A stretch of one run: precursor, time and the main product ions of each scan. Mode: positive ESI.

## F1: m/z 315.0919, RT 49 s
#mass/charge	rel_int
169.0458	100
187.0442	31
149.0589	28
205.0552	22
227.1132	11
253.0903	10
105.0345	10
209.1003	8
255.0804	6
235.0791	6
151.0228	5
297.0813	4
269.0841	4
170.0467	4
271.0991	4
207.0546	4
254.0931	4
206.0572	3

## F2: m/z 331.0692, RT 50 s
#mass/charge	rel_int
185.0114	100
203.0224	100
149.0596	82
221.0332	46
167.0009	35
105.0336	25
141.0209	10
186.0145	8
159.0318	7
204.0228	6
150.0607	5
86.0982	5
183.0594	4
222.0340	4
110.9738	3
177.0383	3
187.1074	3
168.0055	3

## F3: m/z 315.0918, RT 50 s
#mass/charge	rel_int
169.0457	100
149.0584	23
205.0545	20
187.0438	18
253.0902	14
227.1110	13
105.0339	10
255.0817	9
170.0492	7
235.0799	6
229.1046	6
188.0455	6
209.1015	5
206.0553	5
237.0709	5
191.0901	4
279.0690	4
315.0954	4

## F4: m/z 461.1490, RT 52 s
#mass/charge	rel_int
315.0914	100
253.0905	28
316.0930	28
317.0878	20
205.0550	15
255.0822	15
297.0808	14
271.1016	13
273.0906	12
254.0939	8
235.0808	7
169.0341	7
187.0447	7
227.1116	6
272.1008	5
298.0843	4
209.1016	4
299.0751	4

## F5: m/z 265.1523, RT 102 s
#mass/charge	rel_int
120.0808	100
103.0556	19
121.0818	11
104.0562	5
95.0546	4
149.0975	3

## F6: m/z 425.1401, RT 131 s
#mass/charge	rel_int
149.0185	100
235.0546	32
213.0714	13
237.1119	7
150.0209	6
195.0878	3
233.0564	3
151.0315	3
235.0963	3
237.1501	3
193.0432	2
237.0612	2
136.0756	2

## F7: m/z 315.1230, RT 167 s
#mass/charge	rel_int
149.0595	100
105.0346	27
120.0800	10
150.0599	7
129.1032	5
158.1187	4
84.0840	4
86.1000	4
97.1043	4
114.0670	4
197.1068	3

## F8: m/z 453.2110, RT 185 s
#mass/charge	rel_int
451.2150	100
393.2095	25
453.2149	10
394.2113	5

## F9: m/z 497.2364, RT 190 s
#mass/charge	rel_int
497.2370	100
495.2425	15
437.2359	1
136.0787	1
110.0710	1
120.0812	1
195.0866	1
129.1018	1
86.0987	1

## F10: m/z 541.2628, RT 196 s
#mass/charge	rel_int
539.2678	100
541.2634	99
481.2603	9
215.1380	2
482.2654	1
136.0751	1

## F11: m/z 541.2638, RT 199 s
#mass/charge	rel_int
539.2683	100
541.2650	38
481.2632	11
136.0745	5
185.1299	4
86.0977	3
482.2602	3
215.1364	2
159.0942	2
171.1143	2
217.1179	2
110.0725	2
201.1232	2
187.1439	2
143.1162	2
166.0857	2
295.1645	1
258.1196	1

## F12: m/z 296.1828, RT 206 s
#mass/charge	rel_int
89.0612	100
133.0864	47
73.0311	39
102.0687	19
80.0550	13
177.1111	12
111.0738	8
124.0789	8
175.1140	6
123.0785	5
58.0482	4
84.0828	4
180.1030	4
146.0905	4

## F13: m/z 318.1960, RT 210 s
#mass/charge	rel_int
89.0613	100
133.0851	46
73.0307	45
80.0563	14
102.0687	12
58.0453	8
177.1118	8
124.0811	7
87.0453	5
196.0974	5
159.0926	4
90.0636	4
146.0941	4
149.0603	4
150.0624	4
105.0344	3
316.2826	3
155.0976	3

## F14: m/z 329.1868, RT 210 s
#mass/charge	rel_int
89.0611	100
133.0859	55
149.0596	28
177.1112	28
73.0302	15
87.0453	10
105.0345	9
131.0658	9
217.0902	8
147.0502	7
134.0905	6
80.0568	6
166.0856	6
261.1242	5
144.0764	5
90.0646	5
218.0929	5
188.0959	5

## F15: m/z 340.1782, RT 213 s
#mass/charge	rel_int
164.0718	100
165.0726	29
133.0844	23
183.0687	23
105.0338	22
137.0587	22
136.0766	22
137.0809	21
177.1100	20
124.0759	20
123.0777	16
206.1245	14
337.6777	14
163.0771	12
180.0990	12
189.0455	12
251.0827	11

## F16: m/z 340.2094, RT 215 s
#mass/charge	rel_int
89.0612	100
133.0856	67
73.0310	43
102.0690	31
80.0573	23
177.1107	18
124.0819	15
87.0461	12
90.0642	7
58.0453	7
163.0725	4
164.0699	4
180.1008	4
193.0818	3
105.0349	3
134.0887	3
138.0895	3
165.0497	3

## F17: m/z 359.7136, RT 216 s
#mass/charge	rel_int
86.0983	100
89.0613	67
199.1797	64
133.0867	60
277.0977	25
163.0755	23
337.1683	19
233.0677	19
206.1184	16
207.0528	16
245.1837	14
177.1131	14
105.0359	14
251.0771	13
144.0771	13
321.1251	11
173.0802	10
103.0413	10

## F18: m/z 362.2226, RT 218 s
#mass/charge	rel_int
89.0612	100
133.0856	62
73.0312	30
177.1125	23
102.0689	22
80.0564	19
87.0449	15
124.0798	12
86.0991	10
58.0452	8
120.0796	7
131.0708	7
163.0755	7
134.0964	4
105.0325	4
187.1422	4
159.1011	3
113.0593	3

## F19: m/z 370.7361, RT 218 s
#mass/charge	rel_int
89.0612	100
133.0854	83
177.1116	41
73.0306	31
80.0572	22
87.0462	19
102.0689	16
124.0804	13
90.0654	6
166.0834	6
144.0751	6
217.1008	6
221.1385	5
146.0930	5
195.0879	5
178.1163	5
111.0758	4
134.0889	4

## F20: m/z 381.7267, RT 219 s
#mass/charge	rel_int
89.0610	100
133.0853	83
177.1097	45
233.0708	25
207.0527	17
195.0860	16
180.1020	16
277.0926	14
144.0772	14
102.0686	13
251.0813	12
359.1816	12
124.0791	11
189.0426	10
196.0854	10
218.0999	10
221.1389	9
258.1375	8

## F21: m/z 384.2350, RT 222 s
#mass/charge	rel_int
180.1020	100
89.0618	56
133.0867	42
73.0316	31
177.1113	17
87.0453	15
261.1312	13
102.0676	11
181.1017	9
124.0822	8
80.0581	7
155.0962	5
195.0843	5
168.1013	5
90.0649	5
199.0821	5
217.0935	5
262.1395	5

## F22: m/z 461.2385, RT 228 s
#mass/charge	rel_int
180.1013	100
157.0592	16
181.1032	12
207.1109	7
126.0915	5
139.0501	4
305.1862	3
235.1063	3
120.0807	3
86.0978	2
166.0867	2
138.0932	2
97.0409	2
84.0483	2
168.1011	2
229.1557	1
110.0715	1
119.0846	1

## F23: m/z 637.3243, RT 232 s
#mass/charge	rel_int
344.1719	100
637.3254	44
343.1644	41
469.2567	18
345.1758	17
512.2401	13
470.2576	5
513.2404	5
510.2228	3
471.2639	3
346.1793	3
468.2480	2
635.3079	2
271.1407	2
159.0907	2
337.1038	2
120.0807	2
180.1029	1

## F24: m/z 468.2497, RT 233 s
#mass/charge	rel_int
344.1726	100
345.1765	31
343.1626	18
285.1595	11
468.2469	9
271.1409	6
195.0871	6
180.1013	5
346.1800	5
110.0720	4
166.0860	4
299.1757	3
251.1269	3
225.1366	3
156.0741	2
286.1698	2
329.1502	2
120.0818	2

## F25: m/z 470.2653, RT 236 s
#mass/charge	rel_int
345.1801	100
470.2655	43
346.1834	22
166.0851	18
344.1732	13
180.1012	9
285.1596	8
126.0914	8
178.0853	3
303.1683	3
83.0864	3
347.1826	2
152.0705	2
272.1490	2
167.0894	2
343.1644	2
124.0773	2
286.1606	2

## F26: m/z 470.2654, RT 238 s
#mass/charge	rel_int
345.1806	100
470.2664	48
346.1826	21
301.1523	17
344.1723	15
166.0861	14
180.1016	8
195.0871	5
156.0767	5
126.0920	5
347.1859	5
285.1515	4
110.0746	3
468.3046	3
178.0834	3
119.0867	3
120.0806	3
302.1573	3

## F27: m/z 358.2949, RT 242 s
#mass/charge	rel_int
358.2946	100
216.1980	12
163.0759	11
188.1633	7
105.0324	5
83.0874	5
159.1127	4
133.0995	4
81.0689	3

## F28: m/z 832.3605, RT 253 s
#mass/charge	rel_int
180.1013	100
303.1696	83
304.1733	16
530.1951	12
181.1048	11
528.1805	7
403.0959	6
305.1830	5
531.1998	3
124.0759	3
529.1863	2
404.1002	1
391.0939	1
832.3593	1

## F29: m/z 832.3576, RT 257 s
#mass/charge	rel_int
180.1013	100
303.1700	25
530.1951	16
305.1852	9
181.1048	9
304.1739	6
531.1993	4
403.0971	3
528.1806	3
306.1886	2
532.1978	1
124.0755	1
126.0918	1

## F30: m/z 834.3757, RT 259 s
#mass/charge	rel_int
180.1012	100
530.1962	16
305.1862	13
181.1046	12
531.1988	5
303.1698	3
306.1876	2
532.1978	2
126.0915	1
403.0964	1
528.1786	1

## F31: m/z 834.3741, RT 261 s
#mass/charge	rel_int
180.1012	100
181.1043	11
305.1850	11
530.1957	9
528.1799	5
303.1690	5
403.0946	4
531.1990	4
306.1884	2
126.0893	1
532.1952	1
529.1805	1
405.1052	1
304.1710	1

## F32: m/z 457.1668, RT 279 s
#mass/charge	rel_int
238.1217	100
268.1321	79
211.1115	32
182.0961	14
269.1370	14
239.1255	13
167.0856	11
210.0909	10
181.1009	8
117.0709	8
222.1019	5
250.1212	5
212.1138	5
160.0756	4
103.0552	4
195.1165	4
220.1105	4
91.0541	3

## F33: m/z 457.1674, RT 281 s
#mass/charge	rel_int
238.1212	100
268.1330	47
211.1111	29
224.0825	15
239.1242	14
210.0903	13
269.1366	12
181.1006	10
167.0855	9
182.0953	9
117.0700	7
103.0556	6
91.0557	6
432.1685	5
222.1042	5
220.1149	5
250.1221	4
180.1000	4

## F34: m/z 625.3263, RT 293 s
#mass/charge	rel_int
622.0293	100
623.0319	24
540.0056	14
477.9904	5
558.0174	5
393.9721	4
475.9936	4
541.0092	3
455.9877	2
413.9778	2
415.9697	2
331.9517	2
351.9597	2
500.2360	1
395.9670	1
329.9572	1

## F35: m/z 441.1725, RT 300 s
#mass/charge	rel_int
252.1377	100
253.1415	23
196.1113	23
117.0701	6
224.1049	4
195.1163	3
195.0902	3
91.0538	2
197.1163	2
123.0405	2
210.0857	2
167.0888	2
193.0829	2
251.0918	2
237.1089	2
254.1460	1
183.0639	1
237.1467	1

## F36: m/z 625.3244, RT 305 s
#mass/charge	rel_int
622.0295	100
623.0330	25
540.0059	13
500.2401	8
482.2289	7
477.9886	5
464.2169	5
558.0179	4
625.3228	4
393.9713	3
501.2451	3
589.3027	3
475.9947	3
455.9867	3
483.2312	2
607.3145	2
465.2198	2
415.9731	2

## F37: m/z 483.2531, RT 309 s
#mass/charge	rel_int
267.1566	100
266.1537	58
162.1125	29
268.1597	15
211.1305	8
210.1281	5
269.1613	3
163.1123	3
480.2330	3
195.0881	2
424.1777	2
425.1861	2
121.1026	2
123.0810	2
319.2278	2
181.0847	2
126.0220	2
97.0674	2

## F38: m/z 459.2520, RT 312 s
#mass/charge	rel_int
162.1118	100
400.1765	14
298.1477	12
165.0894	11
139.0761	9
123.0812	8
269.1360	8
99.0428	7
197.0795	6
159.1194	6
255.1171	6
385.3065	6
95.0873	5
121.0653	5
103.0393	5
195.0833	4
181.0804	4
183.0613	4

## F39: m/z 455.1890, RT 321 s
#mass/charge	rel_int
266.1530	100
267.1567	21
210.1266	13
399.3268	4
238.1221	3
211.1302	2
195.0882	2
381.3122	1
213.1641	1
72.0471	1
263.0847	1
281.0919	1

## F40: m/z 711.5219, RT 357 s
#mass/charge	rel_int
357.2789	100
358.2812	23
319.2266	17
339.2665	7
341.2093	6
275.1998	4
215.1776	4
195.1375	4
247.1684	3
301.2150	3
320.2285	3
221.1519	3
359.2834	2
175.1472	2
201.1642	2
135.1151	2
161.1320	2
181.1239	2

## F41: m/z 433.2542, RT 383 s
#mass/charge	rel_int
433.2558	100
331.2250	15
123.0805	15
373.2336	13
195.0887	13
111.0801	12
97.0653	11
95.0853	11
133.1021	9
431.2345	7
125.0950	7
209.0794	7
113.0622	7
127.0714	7
119.0867	6
227.1897	6
157.0811	5

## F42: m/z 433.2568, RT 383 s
#mass/charge	rel_int
433.2561	100
431.2755	10
123.0411	10
373.2301	9
165.0902	8
97.0652	8
121.0653	8
123.0807	7
119.0858	7
95.0863	7
135.0787	7
223.0912	6
125.0952	6
139.0740	6
375.2487	5
209.0761	5
131.0682	5
101.0606	5

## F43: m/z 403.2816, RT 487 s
#mass/charge	rel_int
403.2822	100
123.0416	12
97.0659	9
181.0835	5
171.1339	4
109.1054	4
163.0733	4
321.2732	4
85.0313	4
135.1180	4
111.0796	4

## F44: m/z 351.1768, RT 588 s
#mass/charge	rel_int
351.1782	100
349.1654	91
86.0983	90
349.1948	85
284.2947	83
223.0920	78
156.1373	76
293.1309	68
209.0771	65
221.1153	62
95.0853	61
181.0837	59
237.1072	57
291.1176	55
193.1235	51
235.0926	48
69.0724	48
295.1500	45

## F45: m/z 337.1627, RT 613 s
#mass/charge	rel_int
121.1039	100
123.0410	89
97.1015	84
109.1020	78
123.0796	75
335.1846	72
337.1602	71
335.1449	66
335.2187	61
135.1167	55
193.0808	54
209.0780	52
279.1167	52
83.0878	47
107.0868	47
279.1596	47
123.1155	46
109.0650	46

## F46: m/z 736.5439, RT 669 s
#mass/charge	rel_int
74.0990	100
123.0415	14
197.0776	14
255.1196	11
181.0839	9
137.0578	6
195.0960	6
385.1836	6
209.0752	5
341.1519	5
607.3980	5
211.0956	4
253.1409	4
311.1448	4
283.1127	4
329.1567	4
403.1881	4
237.1115	4

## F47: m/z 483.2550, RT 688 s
#mass/charge	rel_int
123.0414	100
237.1083	57
181.0823	49
209.0774	41
223.0928	35
137.0578	29
295.1533	27
235.1314	26
221.1139	26
483.2555	26
121.0629	25
195.1003	25
255.1199	24
197.0789	23
481.2684	21
177.0862	20
481.2446	20
251.1251	20

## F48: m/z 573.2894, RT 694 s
#mass/charge	rel_int
123.0420	100
137.0567	51
195.0996	49
181.0824	42
329.1568	41
197.0767	41
237.1105	40
255.1197	38
313.1596	33
253.1031	32
251.1260	30
267.1200	27
209.0778	26
311.1487	25
193.0836	25
253.1391	24
573.2961	23
571.3071	22

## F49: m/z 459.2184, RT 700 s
#mass/charge	rel_int
123.0417	100
255.1200	71
137.0568	57
269.1376	49
183.0625	44
181.0840	39
197.0781	35
179.0665	27
329.1609	25
121.0623	22
165.0534	21
223.0940	20
74.0976	20
195.0990	18
237.1086	18
138.0626	16
193.0822	15
267.1204	14

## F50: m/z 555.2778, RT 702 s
#mass/charge	rel_int
123.0427	100
181.0842	62
237.1083	51
137.0589	46
295.1491	34
195.0987	33
209.0793	33
251.1241	30
179.1052	29
223.0944	29
295.1173	28
267.1211	28
179.0685	26
309.1678	26
553.3029	25
121.0633	24
239.0889	24
351.1822	23

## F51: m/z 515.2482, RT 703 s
#mass/charge	rel_int
123.0428	100
137.0579	56
181.0833	56
237.1106	44
255.1198	43
223.0931	42
209.0785	38
195.0995	37
183.0626	30
325.1644	30
197.0791	28
193.0833	28
267.1213	25
269.1341	23
221.1145	23
165.0530	21
74.0990	21
311.1447	19

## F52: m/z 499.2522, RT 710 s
#mass/charge	rel_int
123.0419	100
181.0824	49
237.1107	48
255.1218	46
179.0681	34
195.0994	33
223.0939	30
197.0788	29
121.0633	28
193.0836	28
369.1885	27
179.1041	26
499.2524	26
137.0566	26
209.0779	24
267.1216	23
295.1513	22
239.1273	22

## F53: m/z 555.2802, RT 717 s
#mass/charge	rel_int
123.0424	100
237.1103	50
181.0838	42
295.1518	34
137.0574	32
197.0782	25
311.1461	25
121.0627	24
209.0787	24
239.0891	23
179.0691	22
267.1189	22
255.1212	20
195.0994	19
223.0917	19
325.1608	19
251.1246	18
253.1035	18

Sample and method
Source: Homo sapiens
Mass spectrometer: maXis
Preparation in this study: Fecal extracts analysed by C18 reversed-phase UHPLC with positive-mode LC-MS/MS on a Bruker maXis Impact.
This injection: material: feces; time: post supplementation; treatment: ketone supplementation with ketogenic diet; method: C18 RP-UHPLC, positive mode, Bruker maXis Impact
Project: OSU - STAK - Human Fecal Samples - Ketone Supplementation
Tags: fecal, ketone, human
